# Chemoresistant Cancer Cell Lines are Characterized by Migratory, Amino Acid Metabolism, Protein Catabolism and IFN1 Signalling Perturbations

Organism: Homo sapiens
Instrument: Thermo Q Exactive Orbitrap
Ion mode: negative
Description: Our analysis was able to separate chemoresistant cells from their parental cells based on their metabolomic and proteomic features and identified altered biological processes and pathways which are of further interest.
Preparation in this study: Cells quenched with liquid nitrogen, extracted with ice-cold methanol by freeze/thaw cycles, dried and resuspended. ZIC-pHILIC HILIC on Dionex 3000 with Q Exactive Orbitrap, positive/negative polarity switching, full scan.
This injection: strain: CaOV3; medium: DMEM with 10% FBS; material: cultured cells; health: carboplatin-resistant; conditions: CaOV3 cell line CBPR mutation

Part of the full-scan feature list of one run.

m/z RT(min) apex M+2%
89.024 0.09 5.1e6 -
89.024 0.43 4.8e6 -
96.969 0.65 1.1e7 -
89.024 0.65 5.4e6 -
96.969 1.49 1.0e7 -
96.969 1.68 1.1e7 -
96.970 2.67 9.1e6 -
273.127 3.05 1.5e7 -
367.284 3.14 7.5e6 -
473.281 3.16 1.5e7 5
311.295 3.16 5.4e6 -
325.184 3.19 1.3e7 -
339.199 3.19 8.4e6 -
426.967 3.19 5.5e6 -
311.168 3.20 1.7e7 -
265.147 3.23 4.8e7 5
96.969 3.23 8.2e6 -
283.264 3.25 6.5e8 -
357.300 3.25 3.9e7 5
269.248 3.25 7.2e6 -
715.608 3.25 6.4e6 -
281.248 3.26 2.8e7 -
401.290 3.26 1.3e7 -
297.152 3.26 6.7e6 -
613.540 3.26 6.7e6 -
393.277 3.28 6.1e7 33
695.563 3.29 5.4e6 -
279.233 3.29 5.3e6 -
285.270 3.31 1.5e7 -
687.577 3.31 8.6e6 -
436.244 3.32 5.9e6 -
255.260 3.32 5.0e6 -
367.242 3.34 8.3e6 -
253.217 3.34 8.0e6 -
366.249 3.34 6.1e6 -
255.232 3.35 8.1e8 2
374.243 3.35 2.2e7 -
585.509 3.35 5.2e6 -
330.273 3.37 7.3e6 -
241.217 3.37 7.1e6 -
347.279 3.38 5.9e6 -
225.185 3.40 1.1e7 -
373.259 3.40 1.1e7 -
375.247 3.40 5.5e6 -
297.243 3.40 4.8e6 -
227.201 3.41 5.9e7 -
329.269 3.41 3.3e7 -
365.246 3.41 2.6e7 -
277.144 3.41 2.4e7 -
193.147 3.43 1.0e7 -
220.178 3.43 5.5e6 -
387.301 3.44 7.7e6 -
421.272 3.46 6.4e6 35
192.144 3.47 2.8e8 -
199.170 3.47 4.0e7 -
219.175 3.47 3.3e7 -
293.175 3.47 3.2e7 -
385.295 3.49 2.1e8 -
197.154 3.49 6.8e6 -
185.154 3.50 5.3e6 -
183.139 3.57 4.5e8 1
513.415 3.57 7.0e6 -
541.446 3.57 4.8e6 -
171.139 3.61 2.4e7 -
365.117 3.63 6.0e7 4
401.093 3.63 9.5e6 34
157.123 3.72 3.0e7 -
96.969 3.73 8.5e6 -
486.343 3.84 5.3e6 -
289.101 3.87 1.6e7 4
333.091 3.88 2.6e8 4
192.048 3.88 6.9e7 4
667.189 3.88 1.1e7 18
369.067 3.88 1.0e7 35
143.107 3.91 1.4e7 -
114.901 3.93 6.4e6 -
567.443 4.06 8.4e6 -
539.411 4.08 1.1e7 -
201.117 4.09 1.9e7 -
201.191 4.09 1.2e7 -
559.457 4.09 1.0e7 -
307.111 4.09 1.0e7 -
202.172 4.11 5.4e6 -
391.975 4.12 6.5e6 -
201.149 4.14 7.2e9 1
403.305 4.14 1.5e8 5
387.980 4.14 1.4e7 -
531.425 4.14 1.1e7 -
290.082 4.14 1.0e7 -
429.302 4.14 8.5e6 -
292.080 4.14 4.8e6 -
237.126 4.15 2.9e7 36
389.978 4.17 1.4e7 -
199.718 4.17 4.8e6 -
201.134 4.18 4.5e7 -
201.108 4.18 9.2e6 -
476.912 4.18 7.3e6 -
245.156 4.20 6.2e6 -
201.130 4.21 4.9e7 -
411.292 4.21 8.8e6 -
480.908 4.21 7.1e6 -
299.047 4.21 6.5e6 -
612.452 4.21 5.2e6 -
201.118 4.24 3.0e7 -
201.175 4.24 2.8e7 -
201.225 4.26 5.1e6 -
613.448 4.27 1.9e7 -
478.910 4.27 9.7e6 -
201.186 4.32 2.0e7 -
201.108 4.33 8.9e6 -
114.901 4.41 6.6e6 -
487.305 4.44 8.5e6 -
234.761 4.45 2.6e7 -
230.766 4.45 2.0e7 -
236.759 4.45 9.2e6 -
292.767 4.45 5.3e6 -
232.763 4.47 3.7e7 -
205.832 4.47 8.9e6 -
294.764 4.47 7.2e6 -
296.762 4.47 4.8e6 -
242.186 4.50 6.0e6 -
129.055 4.51 8.8e8 1
202.108 4.51 6.0e7 -
115.076 4.51 5.3e7 -
236.092 4.51 3.5e7 -
217.144 4.51 2.8e7 -
159.066 4.51 2.7e7 -
526.164 4.51 1.6e7 -
513.153 4.51 1.5e7 -
350.117 4.51 1.2e7 -
262.579 4.51 1.0e7 -
127.040 4.51 7.3e6 -
182.045 4.51 4.8e6 -
226.552 4.53 1.5e8 -
454.110 4.53 1.0e8 9
376.133 4.53 2.6e7 -
192.066 4.53 1.8e7 -
227.549 4.53 1.3e7 -
241.119 4.53 1.0e7 -
423.122 4.53 9.1e6 -
516.029 4.53 8.7e6 -
275.103 4.53 6.5e6 -
211.058 4.53 5.8e6 -
257.512 4.53 5.6e6 -
225.160 4.54 1.5e7 -
515.024 4.54 5.0e6 -
371.218 4.68 9.8e6 3
116.907 4.79 1.9e7 -
120.901 4.79 6.7e6 -
118.904 4.80 1.8e7 -
225.795 4.97 2.0e7 -
294.764 5.08 2.1e7 -
205.832 5.08 2.0e7 -
207.830 5.08 8.5e6 -
227.793 5.08 5.4e6 -
112.985 5.14 4.4e7 -
292.767 5.15 1.3e7 -
203.834 5.17 1.8e7 -
296.762 5.18 1.3e7 -
316.726 5.18 9.6e6 -
385.695 5.18 7.2e6 42
381.699 5.18 4.7e6 -
223.798 5.26 3.6e7 -
312.730 5.26 3.0e7 -
221.800 5.26 2.4e7 -
114.901 5.26 1.4e7 -
116.899 5.26 1.0e7 -
383.697 5.26 8.4e6 -
115.040 5.59 6.3e6 -
332.659 5.71 6.5e6 -
232.763 5.73 9.4e7 -
234.761 5.73 7.1e7 -
230.766 5.73 5.0e7 -
314.728 5.73 2.2e7 -
310.733 5.73 1.4e7 -
236.758 5.76 2.4e7 -
330.662 5.77 5.3e6 -
138.860 6.00 4.7e6 -
217.850 6.06 8.7e6 -
134.865 6.26 1.1e8 -
132.868 6.26 8.9e7 -
136.862 6.26 3.7e7 -
219.847 6.53 9.7e6 -
310.778 6.53 4.8e6 -
201.149 6.54 3.4e8 -
403.661 6.63 1.3e7 -
401.663 6.63 1.3e7 -
308.780 6.63 6.9e6 -
405.658 6.63 6.8e6 -
492.593 6.63 6.3e6 -
399.665 6.63 5.5e6 -
129.055 6.83 1.1e8 -
490.595 6.91 5.7e6 -
487.305 6.97 8.8e6 36
513.328 6.98 1.5e7 8
451.328 7.00 1.5e7 5
115.076 7.00 1.3e7 -
739.496 7.00 1.1e7 11
677.495 7.00 7.6e6 9
225.160 7.03 4.8e7 3
